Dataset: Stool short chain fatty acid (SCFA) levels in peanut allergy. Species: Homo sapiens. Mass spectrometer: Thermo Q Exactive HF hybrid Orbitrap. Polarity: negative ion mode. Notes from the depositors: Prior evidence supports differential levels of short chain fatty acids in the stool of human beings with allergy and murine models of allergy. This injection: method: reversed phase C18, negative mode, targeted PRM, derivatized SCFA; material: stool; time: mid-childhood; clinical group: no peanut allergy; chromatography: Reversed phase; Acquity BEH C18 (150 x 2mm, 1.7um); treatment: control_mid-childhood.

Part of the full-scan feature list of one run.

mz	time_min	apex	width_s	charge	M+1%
153.052	5.71	1.3e5	6	-	-
198.128	5.71	4.7e4	5	-	-
293.967	5.72	1.3e5	11	-	-
287.108	5.72	9.9e4	6	-	-
443.866	5.72	3.8e4	17	-	-
265.064	5.72	3.1e5	6	-	-
199.082	5.72	1.9e5	6	-	-
191.946	5.73	1.0e5	107	-	-
178.025	5.73	9.0e4	6	-	-
154.069	5.73	8.1e4	6	-	-
477.974	5.73	5.1e4	5	-	-
295.053	5.73	4.4e4	6	-	-
410.990	5.73	3.9e4	6	-	-
157.011	5.73	1.1e5	143	-	-
331.970	5.73	6.7e4	6	-	-
395.160	5.74	3.3e5	5	1	21
341.999	5.74	2.4e5	6	-	-
392.141	5.74	1.1e5	5	-	-
295.044	5.74	5.3e4	5	-	-
197.075	5.74	6.9e7	6	1	9
233.053	5.74	4.0e6	7	1	9
260.072	5.74	9.3e5	8	1	9
198.073	5.74	6.7e5	7	1	8
196.069	5.74	6.6e5	6	-	-
243.082	5.74	5.7e5	6	1	10
409.986	5.74	2.9e5	7	-	-
178.977	5.74	1.3e5	54	-	-
158.978	5.74	1.2e5	12	-	-
206.972	5.74	1.0e5	114	-	-
294.975	5.74	8.3e4	7	-	-
299.001	5.74	7.0e4	7	-	-
205.936	5.74	6.5e4	12	-	-
296.972	5.74	5.5e4	8	-	-
433.134	5.74	4.5e4	5	-	-
234.050	5.74	3.9e4	7	-	-
194.057	5.75	1.3e7	6	1	8
257.053	5.75	1.7e5	7	-	-
152.046	5.75	6.4e4	6	-	-
265.951	5.75	5.5e4	139	-	-
338.980	5.75	4.4e4	6	-	-
232.046	5.75	4.1e4	5	-	-
153.063	5.75	4.1e4	5	-	-
195.054	5.76	1.3e5	6	-	-
240.063	5.76	9.5e4	6	-	-
431.137	5.76	1.3e5	6	-	-
320.066	5.76	6.8e4	3	-	-
230.034	5.77	6.5e5	6	1	10
262.045	5.77	6.6e4	4	-	-
406.968	5.77	6.4e4	6	-	-
428.118	5.77	5.2e4	5	-	-
330.095	5.77	3.9e5	3	1	16
284.089	5.77	1.8e5	3	1	25
206.057	5.77	1.3e5	2	-	-
308.050	5.77	4.7e4	6	-	-
225.007	5.77	4.0e4	3	-	-
398.082	5.78	6.9e4	3	-	-
197.126	5.78	3.5e5	4	1	8
194.106	5.78	8.1e4	5	-	-
158.978	5.80	9.3e4	2	-	-
454.258	5.81	4.8e4	2	1	34
190.928	5.83	3.0e5	67	-	-
197.126	5.83	4.6e4	2	-	-
186.929	5.86	4.1e4	81	-	-
305.064	5.86	4.7e4	6	-	-
170.944	5.87	8.5e4	68	-	-
194.924	5.91	4.7e4	14	-	-
205.936	5.92	4.3e4	2	-	-
205.936	5.94	4.2e4	2	-	-
341.090	5.96	8.1e4	4	1	18
189.132	5.96	5.4e4	3	1	11
205.936	5.97	4.4e4	3	-	-
238.932	5.99	9.1e4	15	-	-
197.963	6.03	6.3e4	39	-	-
205.936	6.04	4.1e4	3	-	-
266.079	6.09	9.4e4	3	1	14
233.954	6.10	2.7e5	3	1	7
154.014	6.13	8.2e4	3	-	-
194.924	6.13	5.2e4	19	-	-
205.936	6.13	4.5e4	6	-	-
178.977	6.16	9.4e4	119	-	-
321.114	6.18	4.0e4	2	1	24
419.013	6.18	3.7e4	2	1	14
333.085	6.21	5.6e4	4	-	-
257.068	6.23	3.4e5	3	1	12
205.936	6.27	5.1e4	5	-	-
294.129	6.29	8.1e4	3	1	16
284.142	6.31	2.0e5	3	1	15
347.137	6.31	4.6e4	3	1	19
287.079	6.32	4.8e4	3	1	16
282.074	6.34	1.1e5	3	1	15
238.932	6.36	9.3e4	70	-	-
266.079	6.38	4.6e4	3	1	13
205.936	6.38	4.6e4	8	-	-
205.936	6.43	4.1e4	1	-	-
292.058	6.45	9.0e4	3	1	15
327.059	6.47	4.2e4	3	1	14
205.936	6.47	4.2e4	4	-	-
264.063	6.48	4.1e5	3	1	13
192.928	6.54	1.2e5	68	-	-
205.936	6.54	4.3e4	7	-	-
